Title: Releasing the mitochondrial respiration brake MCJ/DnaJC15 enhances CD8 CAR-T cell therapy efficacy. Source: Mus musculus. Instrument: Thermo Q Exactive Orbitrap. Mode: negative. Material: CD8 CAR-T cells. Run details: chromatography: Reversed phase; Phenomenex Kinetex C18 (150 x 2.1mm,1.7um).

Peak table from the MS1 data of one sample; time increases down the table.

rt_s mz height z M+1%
57 207.009 4.4e5 - -
57 242.976 4.0e5 1 4
57 182.955 3.2e5 - -
57 221.025 2.8e5 - -
57 256.955 8.4e4 - -
57 214.981 7.4e4 - -
57 121.009 7.4e4 - -
57 229.960 7.1e4 - -
57 191.014 6.8e4 - -
57 148.984 6.7e4 - -
57 256.992 5.7e4 - -
57 132.868 4.9e4 - -
57 200.965 3.1e5 - -
57 137.004 1.4e5 - -
57 295.080 1.4e5 - -
57 201.026 1.4e5 - -
57 224.978 7.5e4 - -
57 179.981 6.4e4 - -
57 285.932 5.9e4 - -
57 226.981 5.5e4 - -
57 272.967 5.3e4 - -
57 220.960 5.5e5 1 7
57 176.970 2.4e5 1 8
57 187.010 1.7e5 - -
57 122.988 1.3e5 - -
57 130.965 1.3e5 - -
57 190.859 7.6e4 - -
57 342.891 6.5e4 - -
57 328.876 6.1e4 - -
57 322.798 5.6e4 - -
57 115.051 1.4e5 - -
57 304.832 5.9e4 - -
58 131.035 1.3e5 - -
58 327.878 5.5e4 - -
58 174.955 4.4e5 - -
58 238.969 9.2e4 - -
58 125.024 1.1e5 - -
58 119.963 8.7e4 - -
58 356.907 5.8e4 - -
59 222.956 2.3e5 1 8
59 176.970 2.2e5 - -
59 140.012 2.0e5 - -
59 121.030 1.9e5 1 11
59 341.894 7.1e4 - -
59 303.961 7.6e4 - -
59 157.051 5.8e4 - -
59 333.092 5.2e4 - -
60 141.017 5.2e5 - -
60 115.040 4.2e5 - -
60 78.959 3.1e5 - -
60 117.056 2.6e5 1 6
60 267.074 1.3e5 1 11
60 160.936 9.1e4 - -
60 187.061 9.1e4 - -
60 203.002 6.2e4 - -
61 78.959 4.8e5 - -
61 218.103 2.8e5 1 13
61 110.985 5.5e4 - -
61 328.045 4.5e5 1 10
61 199.893 1.5e5 - -
62 145.051 3.1e5 1 8
63 127.001 4.8e5 - -
63 273.047 5.4e4 - -
63 89.024 3.0e5 - -
63 129.056 2.0e5 - -
63 198.895 9.0e4 - -
63 494.226 5.9e4 - -
63 163.953 2.3e5 - -
63 213.908 2.2e5 - -
63 140.012 2.0e5 - -
63 199.893 2.0e5 - -
63 176.970 1.6e5 - -
63 346.056 1.3e5 1 12
63 214.906 8.3e4 - -
64 154.905 8.3e4 - -
64 133.014 6.5e4 - -
64 219.563 5.6e4 - -
64 127.001 4.8e5 - -
64 212.910 2.0e5 - -
64 238.892 9.9e4 - -
64 158.082 5.8e4 - -
65 194.947 3.8e5 - -
65 121.030 1.7e5 1 9
65 174.947 1.3e5 - -
65 199.007 1.2e5 - -
65 155.903 9.8e4 - -
65 201.077 6.5e4 - -
65 141.017 5.8e5 - -
65 164.957 2.9e5 - -
65 129.056 2.2e5 - -
65 297.870 5.7e4 - -
66 267.880 5.3e4 - -
66 194.947 3.8e5 - -
66 176.936 3.2e5 - -
66 379.097 1.7e5 1 20
66 246.166 6.6e4 - -
67 89.024 2.7e5 - -
67 171.066 2.5e5 1 9
67 216.928 2.3e5 - -
67 198.918 9.5e4 - -
